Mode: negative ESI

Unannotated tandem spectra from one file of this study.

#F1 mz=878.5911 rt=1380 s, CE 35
# VERY STRONG [above 50% of base peak]
818.5691
# STRONG [20-50%]
819.5734

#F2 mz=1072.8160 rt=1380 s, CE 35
# VERY STRONG [above 50% of base peak]
742.5380
# STRONG [20-50%]
315.2540, 743.5414
# MEDIUM [5-20%]
1013.7405
# WEAK [below 5%]
316.2573, 744.5454, 745.5490

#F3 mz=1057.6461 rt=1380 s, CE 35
# VERY STRONG [above 50% of base peak]
478.2939, 504.3095, 538.3143, 564.3304
# STRONG [20-50%]
997.6241
# MEDIUM [5-20%]
479.2976, 505.3127, 539.3186, 565.3335, 998.6279
# WEAK [below 5%]
537.3314

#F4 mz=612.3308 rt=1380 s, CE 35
# VERY STRONG [above 50% of base peak]
553.3125
# STRONG [20-50%]
554.3151
# MEDIUM [5-20%]
552.3096
# WEAK [below 5%]
396.1794, 555.3179

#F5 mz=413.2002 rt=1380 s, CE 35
# VERY STRONG [above 50% of base peak]
395.2797
# MEDIUM [5-20%]
300.0663, 323.2702, 333.2800, 368.9762, 377.2692, 396.2830
# WEAK [below 5%]
171.1025, 223.1702, 281.1755, 335.2700, 351.2898, 369.2581, 369.3003, 377.1753, 378.2725, 379.2596, 394.2707

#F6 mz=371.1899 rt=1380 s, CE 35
# VERY STRONG [above 50% of base peak]
309.2799, 327.2902, 353.2693
# STRONG [20-50%]
235.9264, 327.1964, 352.2566, 353.2319
# MEDIUM [5-20%]
146.9614, 283.2067, 291.2694, 293.2491, 302.8997, 309.1856, 309.2445, 310.2833, 325.2745, 326.2127, 326.2781, 327.2337, 335.2589, 353.1422, 353.1756

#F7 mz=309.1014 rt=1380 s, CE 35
# VERY STRONG [above 50% of base peak]
265.1114
# STRONG [20-50%]
291.1965
# MEDIUM [5-20%]
178.9658, 266.1149
# WEAK [below 5%]
90.9861, 134.9760, 155.1079, 171.1028, 227.1290, 292.1998

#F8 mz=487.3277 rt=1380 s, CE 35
# VERY STRONG [above 50% of base peak]
469.3165
# MEDIUM [5-20%]
152.9956, 189.0765, 193.0351, 246.0746, 369.3006, 426.3372, 470.3202
# WEAK [below 5%]
157.0140, 175.0245, 224.0691, 279.2328, 280.2360, 329.2325, 373.2231, 419.2563, 444.3122, 452.1501

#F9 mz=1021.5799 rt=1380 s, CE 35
# VERY STRONG [above 50% of base peak]
528.2640
# STRONG [20-50%]
448.3076
# MEDIUM [5-20%]
449.3112, 529.2670
# WEAK [below 5%]
478.2947

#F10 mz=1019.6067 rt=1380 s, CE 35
# VERY STRONG [above 50% of base peak]
500.2783
# STRONG [20-50%]
466.2940, 476.2782, 478.2938, 526.3152, 538.3142
# MEDIUM [5-20%]
303.2337, 501.2808, 742.5380, 959.6121
# WEAK [below 5%]
467.2976, 477.2827, 479.2974, 499.3285, 526.2482, 527.3189, 537.3319

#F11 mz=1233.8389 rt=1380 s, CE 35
# VERY STRONG [above 50% of base peak]
476.2775
# MEDIUM [5-20%]
477.2813
# WEAK [below 5%]
714.3521

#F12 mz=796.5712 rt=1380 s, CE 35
# VERY STRONG [above 50% of base peak]
315.2538, 466.2933
# MEDIUM [5-20%]
241.2172, 316.2572, 467.2965, 737.4949, 743.5417, 744.5456
# WEAK [below 5%]
297.2432, 305.2484, 313.2387, 333.2431, 468.2988, 703.4377, 745.5491

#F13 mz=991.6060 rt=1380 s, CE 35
# VERY STRONG [above 50% of base peak]
498.2898
# MEDIUM [5-20%]
499.2931

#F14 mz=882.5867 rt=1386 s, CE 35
# VERY STRONG [above 50% of base peak]
315.2541, 552.3090
# MEDIUM [5-20%]
316.2576, 327.2331, 553.3122, 823.5124
# WEAK [below 5%]
283.2434

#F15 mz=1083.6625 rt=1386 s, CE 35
# VERY STRONG [above 50% of base peak]
504.3094, 564.3303
# MEDIUM [5-20%]
505.3126, 565.3336, 1023.6400
# WEAK [below 5%]
1024.6440

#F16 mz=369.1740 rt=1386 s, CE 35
# VERY STRONG [above 50% of base peak]
168.9894, 218.9862
# STRONG [20-50%]
325.2746, 351.2541
# MEDIUM [5-20%]
202.9516, 307.2644, 325.2384, 336.1591, 351.1987, 353.1428, 354.1499
# WEAK [below 5%]
118.9924, 169.9924, 171.1026, 280.2155, 307.2283, 309.2799, 311.2229, 317.2124, 323.2954, 350.2416, 351.2906

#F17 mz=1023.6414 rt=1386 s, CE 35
# VERY STRONG [above 50% of base peak]
504.3087
# MEDIUM [5-20%]
505.3119

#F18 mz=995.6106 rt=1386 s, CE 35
# VERY STRONG [above 50% of base peak]
476.2784
# MEDIUM [5-20%]
477.2816
# WEAK [below 5%]
279.2337

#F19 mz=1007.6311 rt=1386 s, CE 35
# VERY STRONG [above 50% of base peak]
466.2941, 526.3153
# MEDIUM [5-20%]
467.2976, 527.3186, 947.6091
# WEAK [below 5%]
525.2802, 948.6127

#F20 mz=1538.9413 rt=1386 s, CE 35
# VERY STRONG [above 50% of base peak]
1019.6082
# STRONG [20-50%]
500.2775, 995.6084, 1020.6114
# MEDIUM [5-20%]
476.2776, 996.6121
# WEAK [below 5%]
477.2808, 501.2807

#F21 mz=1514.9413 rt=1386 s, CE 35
# VERY STRONG [above 50% of base peak]
995.6082
# STRONG [20-50%]
476.2776, 996.6118
# MEDIUM [5-20%]
477.2810

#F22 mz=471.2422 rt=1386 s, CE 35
# VERY STRONG [above 50% of base peak]
224.0620
# STRONG [20-50%]
351.1635, 453.2863
# MEDIUM [5-20%]
352.1669
# WEAK [below 5%]
225.0593, 329.2331, 373.2753, 391.2846, 403.2109, 407.2204, 427.3212, 453.3213, 454.2904, 463.1457

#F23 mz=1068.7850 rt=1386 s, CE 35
# VERY STRONG [above 50% of base peak]
742.5386
# STRONG [20-50%]
743.5408
# WEAK [below 5%]
311.2226, 1009.7098

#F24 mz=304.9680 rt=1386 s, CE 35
# VERY STRONG [above 50% of base peak]
126.9053
# STRONG [20-50%]
261.2227
# MEDIUM [5-20%]
207.1756
# WEAK [below 5%]
250.0489, 287.2011

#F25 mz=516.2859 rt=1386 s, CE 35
# VERY STRONG [above 50% of base peak]
466.2935
# MEDIUM [5-20%]
467.2967
# WEAK [below 5%]
291.2323, 339.2903

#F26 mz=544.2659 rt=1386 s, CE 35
# VERY STRONG [above 50% of base peak]
476.2778
# MEDIUM [5-20%]
477.2810

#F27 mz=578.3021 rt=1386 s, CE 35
# VERY STRONG [above 50% of base peak]
528.3089
# STRONG [20-50%]
529.3122
# MEDIUM [5-20%]
559.4719, 560.4759
# WEAK [below 5%]
402.2327, 511.3275, 515.4832, 516.4864, 517.3133, 534.2268

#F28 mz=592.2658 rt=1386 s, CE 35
# VERY STRONG [above 50% of base peak]
524.2781
# MEDIUM [5-20%]
525.2809
# WEAK [below 5%]
573.4525

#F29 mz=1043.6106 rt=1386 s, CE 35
# VERY STRONG [above 50% of base peak]
500.2785
# MEDIUM [5-20%]
303.2338, 501.2816
# WEAK [below 5%]
476.2787, 524.2780

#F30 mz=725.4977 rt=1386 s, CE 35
# VERY STRONG [above 50% of base peak]
409.2353
# MEDIUM [5-20%]
410.2387
# WEAK [below 5%]
279.2328

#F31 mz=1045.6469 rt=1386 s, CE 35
# VERY STRONG [above 50% of base peak]
466.2940, 504.3096, 526.3157, 564.3304
# STRONG [20-50%]
369.1749, 526.2489, 985.6238
# MEDIUM [5-20%]
370.1777, 467.2968, 505.3125, 524.2767, 525.2811, 527.3188, 551.3975, 565.3341, 986.6269
# WEAK [below 5%]
371.1723, 446.2920, 476.2780, 500.2777, 565.3809, 742.5381

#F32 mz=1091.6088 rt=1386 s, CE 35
# VERY STRONG [above 50% of base peak]
524.2772
# MEDIUM [5-20%]
525.2809
# WEAK [below 5%]
327.2327

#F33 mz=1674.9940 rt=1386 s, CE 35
# VERY STRONG [above 50% of base peak]
528.3086, 588.3296
# MEDIUM [5-20%]
529.3121, 552.3084, 589.3323, 636.2597, 1071.6399, 1131.6613, 1132.6642
# WEAK [below 5%]
504.3077, 564.3291, 612.3315

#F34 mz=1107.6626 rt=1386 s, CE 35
# VERY STRONG [above 50% of base peak]
504.3096, 528.3094, 564.3304, 588.3303
# STRONG [20-50%]
1047.6392
# MEDIUM [5-20%]
505.3130, 529.3125, 565.3335, 589.3338, 1048.6438

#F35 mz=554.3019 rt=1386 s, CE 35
# VERY STRONG [above 50% of base peak]
504.3091
# MEDIUM [5-20%]
505.3121

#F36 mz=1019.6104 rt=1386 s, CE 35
# VERY STRONG [above 50% of base peak]
500.2784
# MEDIUM [5-20%]
303.2336, 476.2785, 501.2814

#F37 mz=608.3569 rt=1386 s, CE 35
# VERY STRONG [above 50% of base peak]
504.3090
# MEDIUM [5-20%]
505.3122

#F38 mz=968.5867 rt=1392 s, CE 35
# VERY STRONG [above 50% of base peak]
449.2541
# MEDIUM [5-20%]
450.2575

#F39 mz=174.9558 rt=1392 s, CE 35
# VERY STRONG [above 50% of base peak]
146.9609

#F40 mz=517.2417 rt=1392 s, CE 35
# VERY STRONG [above 50% of base peak]
449.2538
# STRONG [20-50%]
450.2573
# MEDIUM [5-20%]
291.2328
# WEAK [below 5%]
279.2328

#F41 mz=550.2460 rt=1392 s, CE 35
# VERY STRONG [above 50% of base peak]
430.2962, 453.2315
# STRONG [20-50%]
531.4408, 532.2344
# MEDIUM [5-20%]
431.2998, 454.2348, 490.2931, 493.2238, 531.3693, 532.3737, 532.4442
# WEAK [below 5%]
373.2054, 373.2721, 375.2204, 414.8893, 483.2065, 487.3789, 487.4510, 505.3528, 506.2518, 513.3575, 533.2375

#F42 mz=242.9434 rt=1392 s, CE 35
# VERY STRONG [above 50% of base peak]
174.9559
# MEDIUM [5-20%]
148.9566, 162.9534, 168.0429
# WEAK [below 5%]
152.9957, 163.0763, 175.9592, 181.1596, 197.1911, 225.1493

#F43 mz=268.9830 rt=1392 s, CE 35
# VERY STRONG [above 50% of base peak]
118.9926
# MEDIUM [5-20%]
189.0923, 224.1377, 225.1855, 225.2217, 250.1890, 251.0230, 251.1650, 251.2017
# WEAK [below 5%]
200.8804, 207.1748, 224.2101, 225.1388

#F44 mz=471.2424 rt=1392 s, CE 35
# VERY STRONG [above 50% of base peak]
329.2336, 351.1636
# STRONG [20-50%]
352.1671, 427.2862, 453.3230
# MEDIUM [5-20%]
238.0778, 292.1227, 304.1589, 330.2371, 391.2853, 409.3338, 426.3318, 427.3451, 452.2113, 452.3100, 453.2625
# WEAK [below 5%]
403.2479, 403.3218, 413.1637, 426.1350, 427.2121, 428.2881

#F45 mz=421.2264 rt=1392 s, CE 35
# VERY STRONG [above 50% of base peak]
152.9955, 227.1285, 284.2673, 341.1026, 341.2690, 377.2694
# STRONG [20-50%]
196.0376, 291.0905, 333.0725, 334.0660, 349.2409, 359.2590, 377.2333, 403.2491, 403.2837
# MEDIUM [5-20%]
190.0507, 273.2430, 283.2638, 285.2702, 342.2724, 361.2144, 377.3048

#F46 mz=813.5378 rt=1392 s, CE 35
# VERY STRONG [above 50% of base peak]
685.5281, 745.5494, 752.5539, 753.5199
# STRONG [20-50%]
746.5568, 754.5288
# MEDIUM [5-20%]
576.2623, 614.4549, 640.4709, 686.5323, 751.5477, 767.4647
# WEAK [below 5%]
267.9680, 303.2327, 529.2744, 641.4786, 684.5192, 699.5438, 750.5438

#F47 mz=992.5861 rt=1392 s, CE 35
# VERY STRONG [above 50% of base peak]
449.2543
# MEDIUM [5-20%]
450.2577
# WEAK [below 5%]
528.3090

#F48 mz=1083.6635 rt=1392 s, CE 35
# VERY STRONG [above 50% of base peak]
504.3111, 505.3139, 564.3317, 565.3351
# STRONG [20-50%]
506.3169, 566.3374, 1025.6475
# MEDIUM [5-20%]
567.3402, 1024.6443
# WEAK [below 5%]
507.3207, 567.4638, 1026.6545

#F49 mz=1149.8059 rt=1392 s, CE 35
# VERY STRONG [above 50% of base peak]
449.2554
# STRONG [20-50%]
450.2587, 685.5288
# MEDIUM [5-20%]
686.5320
# WEAK [below 5%]
451.2628

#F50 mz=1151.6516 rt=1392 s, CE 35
# VERY STRONG [above 50% of base peak]
449.2549, 450.2582
# STRONG [20-50%]
685.5288, 686.5321
# MEDIUM [5-20%]
451.2608, 504.3096, 564.3312, 632.3148, 687.5353
# WEAK [below 5%]
608.3573, 1105.6281

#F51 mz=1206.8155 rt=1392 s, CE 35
# VERY STRONG [above 50% of base peak]
449.2538
# MEDIUM [5-20%]
450.2575
# WEAK [below 5%]
742.5381

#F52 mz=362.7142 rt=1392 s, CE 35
# VERY STRONG [above 50% of base peak]
318.9795, 344.8644, 362.7139
# STRONG [20-50%]
276.1603, 295.2276, 319.2276, 319.2636, 345.2431
# MEDIUM [5-20%]
126.9041, 235.8969, 255.2328, 263.2007, 283.0975, 301.2171, 301.2536, 316.8692, 317.2104, 318.2148, 318.2514, 319.1909, 345.2065, 345.8654

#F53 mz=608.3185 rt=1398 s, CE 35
# VERY STRONG [above 50% of base peak]
432.2801, 548.2967
# STRONG [20-50%]
431.2671, 540.3305
# MEDIUM [5-20%]
383.3171, 409.2364, 430.2634, 433.2843, 480.3096, 504.3090, 541.3342, 549.3000, 555.3285, 556.3314
# WEAK [below 5%]
255.2335, 435.2518, 550.2450, 591.4625

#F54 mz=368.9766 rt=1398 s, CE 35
# VERY STRONG [above 50% of base peak]
168.9894, 218.9861
# MEDIUM [5-20%]
118.9927
# WEAK [below 5%]
307.2642, 351.2539

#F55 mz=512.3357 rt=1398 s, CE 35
# VERY STRONG [above 50% of base peak]
452.3140
# MEDIUM [5-20%]
451.3026, 453.3172

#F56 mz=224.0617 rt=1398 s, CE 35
# VERY STRONG [above 50% of base peak]
96.9601
# WEAK [below 5%]
78.9590, 98.9556, 152.9955, 168.0430

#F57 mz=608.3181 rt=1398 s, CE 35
# VERY STRONG [above 50% of base peak]
504.3088, 540.3301, 548.2960
# STRONG [20-50%]
409.2353, 480.3087, 555.3279
# MEDIUM [5-20%]
255.2327, 432.2415, 435.2509, 479.3003, 494.3244, 505.3120, 541.3338, 549.2993, 556.3296, 589.4452, 591.4622
# WEAK [below 5%]
383.3153, 410.2395, 481.3132, 608.3194

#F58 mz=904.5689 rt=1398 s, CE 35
# VERY STRONG [above 50% of base peak]
409.2356
# MEDIUM [5-20%]
410.2387

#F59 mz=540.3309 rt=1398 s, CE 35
# VERY STRONG [above 50% of base peak]
481.3133
# STRONG [20-50%]
482.3147
# MEDIUM [5-20%]
480.3112
# WEAK [below 5%]
483.3175

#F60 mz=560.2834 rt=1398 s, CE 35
# VERY STRONG [above 50% of base peak]
439.2632
# STRONG [20-50%]
407.2912
# MEDIUM [5-20%]
408.2947, 440.2666, 441.2787, 497.4717, 541.4611, 542.4653
# WEAK [below 5%]
279.2326, 442.2823, 481.2441, 498.4752

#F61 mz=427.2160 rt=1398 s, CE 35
# VERY STRONG [above 50% of base peak]
369.1740, 408.3562
# STRONG [20-50%]
285.1166, 301.2536, 364.3665, 383.2263
# MEDIUM [5-20%]
254.0616, 300.1402, 302.2568, 347.2231, 347.2589, 353.1792, 365.3695, 370.1772, 384.2297, 409.2696, 409.3592, 427.2147
# WEAK [below 5%]
286.1201, 313.1434, 354.1830, 409.2973

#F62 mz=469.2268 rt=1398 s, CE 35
# VERY STRONG [above 50% of base peak]
451.3064
# STRONG [20-50%]
426.2083, 451.3421
# MEDIUM [5-20%]
327.2178, 389.3063, 406.3759, 407.3163, 407.3891, 422.2398, 423.2362, 423.2754, 424.3153, 424.3508, 425.2681, 425.3278, 433.2964, 450.2939, 450.3293, 450.3645, 451.2473, 451.3788, 452.3095

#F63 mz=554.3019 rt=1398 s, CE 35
# VERY STRONG [above 50% of base peak]
329.2490, 504.3092
# MEDIUM [5-20%]
285.2594, 330.2523, 493.3130, 505.3124
# WEAK [below 5%]
494.3166
